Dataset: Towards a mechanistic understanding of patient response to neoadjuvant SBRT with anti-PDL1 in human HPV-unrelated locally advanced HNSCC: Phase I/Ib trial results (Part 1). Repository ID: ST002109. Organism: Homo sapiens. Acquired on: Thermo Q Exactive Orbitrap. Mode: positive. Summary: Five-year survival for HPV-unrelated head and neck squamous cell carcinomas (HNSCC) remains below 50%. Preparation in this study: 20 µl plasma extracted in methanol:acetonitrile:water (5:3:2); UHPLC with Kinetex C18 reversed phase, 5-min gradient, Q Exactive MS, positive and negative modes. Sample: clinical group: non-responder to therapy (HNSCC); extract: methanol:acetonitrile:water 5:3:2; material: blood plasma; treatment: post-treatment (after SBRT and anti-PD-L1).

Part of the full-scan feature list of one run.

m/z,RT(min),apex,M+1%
193.122,4.45,2.6e4,-
124.059,4.45,2.6e4,-
141.983,4.45,2.6e4,-
194.081,4.46,3.3e4,-
235.133,4.46,3.2e4,-
253.216,4.46,2.8e4,-
153.055,4.46,2.5e4,-
132.068,4.46,2.3e4,-
374.099,4.47,3.5e4,-
607.170,4.47,2.9e4,-
137.133,4.47,2.4e4,-
140.070,4.48,5.2e4,-
126.092,4.49,4.0e4,-
175.512,4.49,3.5e4,-
369.351,4.49,3.4e4,-
269.247,4.49,2.6e4,-
203.066,4.49,2.3e4,-
164.071,4.49,2.1e4,-
85.085,4.49,2.2e4,-
129.091,4.49,2.1e4,-
144.138,4.50,3.1e4,-
167.082,4.50,2.9e4,-
71.050,4.50,2.9e4,-
137.071,4.50,2.6e4,-
295.930,4.50,8.8e4,-
290.306,4.50,8.8e4,-
336.018,4.50,2.0e4,-
142.123,4.51,3.3e4,-
200.092,4.51,2.5e4,-
158.118,4.52,2.8e4,-
114.972,4.52,2.4e4,-
373.016,4.52,4.0e4,-
108.518,4.53,3.3e4,-
198.992,4.53,3.1e4,-
147.076,4.53,2.9e4,-
130.123,4.53,2.8e4,-
268.979,4.53,2.7e4,-
153.055,4.53,2.6e4,-
174.113,4.53,2.4e4,-
99.014,4.53,2.2e4,-
253.216,4.54,2.6e4,-
211.169,4.54,1.9e4,-
355.012,4.54,9.0e4,-
370.023,4.54,5.8e4,-
357.008,4.54,4.6e4,-
338.017,4.54,3.5e4,-
290.301,4.54,3.5e4,-
359.007,4.54,3.3e4,-
331.284,4.54,3.3e4,-
357.066,4.54,3.3e4,-
391.109,4.54,3.0e4,-
199.133,4.54,2.8e4,-
207.033,4.54,2.3e4,-
138.066,4.55,3.0e4,-
447.099,4.55,2.3e4,-
332.206,4.56,3.7e4,-
256.263,4.56,2.6e4,-
337.014,4.57,2.4e5,-
70.041,4.57,3.3e4,-
97.065,4.57,2.9e4,-
352.016,4.57,2.7e4,-
141.983,4.57,2.6e4,-
140.071,4.57,6.1e4,-
293.232,4.57,3.3e4,-
75.101,4.57,3.1e4,-
139.982,4.57,3.1e4,-
332.119,4.57,2.8e4,-
130.123,4.57,2.8e4,-
730.243,4.57,2.6e4,-
194.081,4.57,2.5e4,-
85.048,4.57,2.3e4,-
382.990,4.57,2.2e4,-
369.351,4.57,2.1e4,-
168.102,4.58,2.3e4,-
118.065,4.58,2.2e4,-
90.508,4.59,4.2e4,-
116.002,4.59,3.8e4,-
175.533,4.59,3.6e4,-
107.086,4.59,2.9e4,-
197.117,4.59,2.5e4,-
131.070,4.59,2.3e4,-
150.027,4.59,2.3e4,-
120.066,4.59,2.1e4,-
225.185,4.59,2.0e4,-
91.543,4.60,3.3e4,-
391.108,4.62,2.7e4,-
510.186,4.62,2.6e4,-
172.170,4.62,2.3e4,-
359.027,4.62,2.3e4,-
297.243,4.62,2.2e4,-
332.206,4.62,2.1e4,-
157.097,4.62,2.0e4,-
290.307,4.64,5.7e4,-
269.107,4.64,2.5e4,-
429.088,4.64,2.3e4,-
187.133,4.64,2.3e4,-
539.146,4.64,2.1e4,-
147.076,4.64,2.0e4,-
99.092,4.64,2.5e4,-
612.162,4.64,2.1e4,-
188.128,4.64,1.9e4,-
159.065,4.65,2.1e4,-
168.055,4.65,2.0e4,-
127.075,4.65,5.0e4,-
360.151,4.65,2.5e4,-
137.133,4.65,2.1e4,-
332.057,4.65,2.0e4,-
138.091,4.66,2.5e4,-
269.247,4.67,2.5e4,-
462.146,4.67,2.4e4,-
176.030,4.67,2.1e4,-
350.015,4.67,2.1e4,-
146.060,4.67,1.9e4,-
267.268,4.67,2.4e4,-
357.066,4.67,2.3e4,-
295.922,4.67,1.9e4,-
137.987,4.68,3.3e4,-
113.096,4.68,2.3e4,-
658.224,4.68,2.3e4,-
124.059,4.68,2.2e4,-
200.201,4.68,2.1e4,-
202.107,4.68,2.0e4,-
95.050,4.68,1.9e4,-
118.065,4.69,2.3e4,-
83.040,4.69,2.4e4,-
127.075,4.70,4.6e4,-
94.547,4.70,3.1e4,-
130.077,4.70,2.2e4,-
133.101,4.72,2.2e4,-
107.071,4.72,2.1e4,-
78.000,4.73,2.6e4,-
127.075,4.73,4.9e4,-
142.123,4.73,3.0e4,-
150.077,4.73,2.4e4,-
85.085,4.73,2.0e4,-
248.095,4.73,2.0e4,-
172.170,4.73,1.8e4,-
290.310,4.74,3.2e4,-
179.107,4.74,2.3e4,-
148.097,4.74,2.1e4,-
101.528,4.75,2.1e4,-
138.091,4.75,1.9e4,-
116.002,4.75,3.3e4,-
130.017,4.75,2.0e4,-
118.035,4.75,1.9e4,-
355.025,4.76,9.5e4,-
332.206,4.76,3.3e4,-
730.244,4.76,2.9e4,-
668.176,4.76,2.8e4,-
332.048,4.76,2.6e4,-
164.071,4.76,2.6e4,-
196.126,4.76,2.5e4,-
137.133,4.77,2.4e4,-
352.016,4.78,3.2e4,-
115.029,4.78,2.2e4,-
211.169,4.78,2.1e4,-
129.091,4.78,2.6e4,-
335.019,4.78,2.6e4,-
187.133,4.80,2.3e4,-
202.029,4.80,2.3e4,-
214.123,4.80,1.8e4,-
82.015,4.80,1.8e4,-
207.033,4.80,2.6e4,-
199.133,4.81,2.4e4,-
130.123,4.81,1.9e4,-
127.058,4.81,1.8e4,-
112.967,4.82,2.2e4,-
88.113,4.82,2.2e4,-
145.097,4.82,2.1e4,-
85.048,4.83,2.0e4,-
374.098,4.84,3.0e4,-
359.028,4.84,2.7e4,-
194.081,4.84,2.4e4,-
267.268,4.84,2.1e4,-
269.107,4.84,1.9e4,-
253.216,4.85,2.4e4,-
146.030,4.85,2.3e4,-
284.267,4.85,1.9e4,-
118.065,4.85,1.8e4,-
435.170,4.86,2.7e4,-
338.017,4.86,2.5e4,-
169.977,4.86,2.4e4,-
462.146,4.86,2.3e4,-
138.995,4.86,2.2e4,-
168.055,4.86,2.0e4,-
158.986,4.86,1.9e4,-
211.169,4.86,1.8e4,-
133.050,4.87,2.0e4,-
124.059,4.88,2.2e4,-
100.088,4.89,2.0e4,-
113.097,4.90,2.4e4,-
269.107,4.91,2.5e4,-
227.164,4.91,2.0e4,-
130.123,4.91,2.0e4,-
539.146,4.92,2.0e4,-
98.014,4.94,2.9e4,-
141.102,4.94,2.1e4,-
180.102,4.94,2.7e4,-
138.091,4.94,2.5e4,-
146.030,4.94,2.5e4,-
241.104,4.94,2.5e4,-
196.126,4.94,1.9e4,-
159.006,4.96,1.9e4,-
